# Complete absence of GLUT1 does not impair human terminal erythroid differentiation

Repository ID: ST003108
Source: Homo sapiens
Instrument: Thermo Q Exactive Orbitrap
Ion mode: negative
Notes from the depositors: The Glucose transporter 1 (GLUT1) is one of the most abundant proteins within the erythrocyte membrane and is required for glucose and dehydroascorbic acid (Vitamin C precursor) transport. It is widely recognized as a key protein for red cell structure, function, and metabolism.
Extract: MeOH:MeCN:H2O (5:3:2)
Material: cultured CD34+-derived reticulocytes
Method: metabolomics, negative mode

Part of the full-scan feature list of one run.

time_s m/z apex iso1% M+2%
122 87.0426 2.8e4 - -
122 87.0440 2.8e4 - -
122 375.2171 2.3e4 - -
122 135.0626 1.9e4 - -
122 409.2603 8.9e3 - -
122 554.3460 2.5e4 - -
122 744.5523 1.5e4 - -
122 862.5539 1.5e4 - -
122 483.2751 1.4e4 - -
122 169.0647 1.4e4 - -
122 479.2048 1.3e4 - -
122 350.2333 1.3e4 - -
122 266.1032 1.2e4 - -
122 373.0452 7.5e3 - -
122 219.1749 5.3e4 - -
122 832.6064 2.4e4 52 -
122 767.5427 2.3e4 - -
122 852.5752 1.9e4 - -
122 139.0386 1.9e4 - -
122 151.0388 1.8e4 - -
122 182.0574 1.7e4 - -
122 819.5524 1.5e4 44 -
122 287.1863 1.5e4 - -
122 305.1760 1.4e4 - -
122 797.5168 1.1e4 - -
122 417.2675 1.1e4 - -
122 804.6122 1.0e4 - -
122 807.5876 9.9e3 - -
122 795.5480 6.6e3 - -
123 803.5638 4.3e4 - -
123 243.1962 4.0e4 15 -
123 408.2675 3.3e4 - -
123 161.9124 2.5e4 - -
123 233.1541 1.8e4 - -
123 101.0592 1.6e4 - -
123 762.5851 1.5e4 - -
123 829.5755 1.4e4 - -
123 319.1909 1.1e4 - -
123 267.1600 1.0e4 - -
123 447.0640 9.2e3 - -
123 381.1948 8.8e3 - -
123 723.5162 8.8e3 - -
123 850.5594 8.7e3 - -
123 845.5672 8.4e3 - -
123 75.0071 8.2e3 - -
123 279.2330 8.0e3 - -
123 258.0518 4.0e4 - -
123 407.2447 2.9e4 - -
123 219.1020 2.7e4 - -
123 267.1136 2.1e4 - -
123 357.1227 2.0e4 - -
123 135.9695 1.5e4 - -
123 261.1494 1.4e4 - -
123 348.0204 1.3e4 - -
123 313.2019 7.2e3 - -
124 285.2069 3.1e4 - -
124 281.2483 9.8e3 - -
124 411.1693 5.8e4 25 -
124 283.2641 5.3e4 22 -
124 473.3849 5.3e4 33 -
124 298.0461 4.8e4 - -
124 449.2944 4.6e4 22 23
124 391.3163 4.2e4 - -
124 276.1682 3.7e4 - -
124 534.4087 3.6e4 - -
124 425.1852 3.5e4 - -
124 701.5937 3.4e4 64 -
124 190.0988 3.0e4 - -
124 403.2881 2.5e4 - -
124 467.2320 2.4e4 - -
124 617.4818 2.1e4 - -
124 339.2355 1.8e4 - -
124 166.9925 1.8e4 - -
124 417.3401 1.6e4 - -
124 533.3516 1.4e4 - -
124 256.2360 1.3e4 - -
124 641.5728 1.2e4 - -
124 405.3040 9.5e3 - -
124 363.1848 7.2e3 - -
124 421.1482 5.6e4 - -
124 445.2386 5.3e4 - -
125 593.3249 4.6e4 - -
125 578.3540 6.6e4 - -
125 234.1931 6.2e4 - -
125 118.9255 6.0e4 - -
125 555.3682 5.4e4 - -
125 787.5304 4.4e4 - -
125 194.0813 4.0e4 - -
125 717.5268 3.7e4 - -
125 722.5133 3.6e4 - -
125 69.1705 3.1e4 - -
125 789.5468 2.8e4 - -
125 232.1830 6.2e4 - -
125 393.1006 5.9e4 - -
125 839.5631 5.0e4 - -
125 204.1513 4.0e4 - -
125 743.5430 3.5e4 - -
125 243.1599 2.4e4 - -
126 748.5292 6.6e4 - -
127 241.1807 4.2e4 - -
